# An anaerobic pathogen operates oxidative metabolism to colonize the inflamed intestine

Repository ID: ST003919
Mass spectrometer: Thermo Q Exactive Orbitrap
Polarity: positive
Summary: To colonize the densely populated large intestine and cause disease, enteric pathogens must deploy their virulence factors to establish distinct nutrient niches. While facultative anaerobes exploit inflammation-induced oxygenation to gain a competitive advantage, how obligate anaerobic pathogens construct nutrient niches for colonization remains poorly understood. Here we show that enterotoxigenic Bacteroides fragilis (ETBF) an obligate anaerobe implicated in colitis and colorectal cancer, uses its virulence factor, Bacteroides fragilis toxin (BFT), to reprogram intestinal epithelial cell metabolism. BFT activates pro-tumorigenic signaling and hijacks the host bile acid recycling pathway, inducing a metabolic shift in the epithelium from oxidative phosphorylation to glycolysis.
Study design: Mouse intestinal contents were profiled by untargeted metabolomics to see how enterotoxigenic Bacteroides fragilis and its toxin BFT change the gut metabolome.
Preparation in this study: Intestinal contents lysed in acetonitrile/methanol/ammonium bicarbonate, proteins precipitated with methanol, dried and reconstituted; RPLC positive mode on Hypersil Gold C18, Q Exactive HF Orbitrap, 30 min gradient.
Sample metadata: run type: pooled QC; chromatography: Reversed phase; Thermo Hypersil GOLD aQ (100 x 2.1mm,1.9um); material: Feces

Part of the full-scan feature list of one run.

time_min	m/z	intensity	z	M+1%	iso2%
5.10	461.240	5.6e5	-	-	-
5.10	300.192	4.8e5	-	-	-
5.10	405.192	4.2e5	-	-	-
5.10	353.134	4.1e5	-	-	-
5.12	376.171	7.2e5	-	-	-
5.12	357.211	3.5e5	-	-	-
5.12	454.239	3.4e5	-	-	-
5.15	229.119	1.8e6	-	-	-
5.15	344.145	1.7e6	-	-	-
5.15	336.671	1.4e6	2	32	-
5.15	425.192	9.2e5	1	22	-
5.15	362.207	7.7e5	-	-	-
5.15	234.134	7.6e5	-	-	-
5.15	106.086	4.7e5	-	-	-
5.15	330.202	3.8e5	-	-	-
5.15	786.165	3.4e5	-	-	-
5.15	183.113	3.2e5	-	-	-
5.17	378.248	9.9e5	2	37	-
5.17	672.336	5.3e5	-	-	-
5.17	403.255	4.1e5	-	-	-
5.17	250.075	4.0e5	-	-	-
5.17	407.184	3.1e5	-	-	-
5.20	346.690	2.3e6	2	34	-
5.20	470.334	1.4e6	-	-	-
5.20	332.182	8.5e5	-	-	-
5.20	382.161	6.4e5	-	-	-
5.20	509.188	6.2e5	1	22	-
5.20	265.105	6.1e5	-	-	-
5.20	259.075	5.3e5	-	-	-
5.20	373.245	4.3e5	-	-	-
5.20	369.177	3.6e5	-	-	-
5.20	225.112	3.1e5	-	-	-
5.22	236.666	6.1e5	-	-	-
5.22	390.187	5.4e5	-	-	-
5.22	267.134	3.2e5	-	-	-
5.25	210.113	9.1e5	-	-	-
5.27	624.215	1.0e6	1	29	-
5.27	155.154	7.4e5	-	-	-
5.27	453.210	6.7e5	-	-	-
5.27	305.171	6.2e5	-	-	-
5.27	387.680	3.9e5	-	-	-
5.27	422.203	3.7e5	-	-	-
5.27	421.229	3.5e5	-	-	-
5.30	281.150	1.9e6	-	-	-
5.30	462.233	1.4e6	-	-	-
5.30	435.240	1.1e6	2	44	-
5.30	265.144	7.9e5	-	-	-
5.30	362.192	7.0e5	-	-	-
5.32	396.140	1.1e6	1	17	-
5.32	447.750	4.9e5	2	45	-
5.34	281.113	2.4e6	1	13	-
5.34	337.162	1.0e6	-	-	-
5.34	245.161	8.7e5	-	-	-
5.34	261.123	4.3e5	-	-	-
5.34	286.140	4.1e5	-	-	-
5.34	366.166	3.0e5	-	-	-
5.37	295.165	1.5e6	-	-	-
5.37	319.151	1.4e6	-	-	-
5.37	324.155	1.2e6	-	-	-
5.37	225.124	5.4e5	-	-	-
5.37	606.204	4.0e5	1	33	-
5.37	375.187	3.7e5	-	-	-
5.40	362.156	2.2e6	1	15	-
5.40	118.086	1.7e6	-	-	-
5.40	89.060	7.1e5	-	-	-
5.40	300.155	4.2e5	-	-	-
5.42	236.678	5.1e5	-	-	-
5.45	147.044	1.1e6	-	-	-
5.45	451.255	6.4e5	-	-	-
5.45	374.108	6.0e5	-	-	-
5.45	346.197	5.4e5	-	-	-
5.45	315.166	4.7e5	-	-	-
5.45	357.082	4.1e5	-	-	-
5.45	548.256	4.0e5	-	-	-
5.45	430.164	3.5e5	-	-	-
5.47	300.202	1.2e6	-	-	-
5.47	433.230	6.8e5	1	17	-
5.47	368.145	3.3e5	-	-	-
5.50	614.387	1.1e6	1	33	-
5.50	308.198	9.0e5	-	-	-
5.50	337.162	5.6e5	-	-	-
5.50	344.182	5.5e5	-	-	-
5.50	477.235	5.2e5	-	-	-
5.50	430.303	3.6e5	-	-	-
5.52	301.151	6.2e5	-	-	-
5.52	435.129	4.8e5	1	23	-
5.55	288.108	9.7e5	-	-	-
5.55	348.177	3.1e5	-	-	-
5.57	396.140	1.1e6	1	16	-
5.57	215.655	3.9e5	-	-	-
5.57	344.145	3.6e5	-	-	-
5.60	389.239	7.8e5	-	-	-
5.60	346.234	6.1e5	-	-	-
5.65	286.140	1.3e6	-	-	-
5.65	285.108	1.2e6	-	-	-
5.65	532.262	5.7e5	1	16	-
5.65	267.134	4.3e5	-	-	-
5.67	118.086	2.0e6	-	-	-
5.67	439.255	1.0e6	-	-	-
5.67	83.061	6.6e5	-	-	-
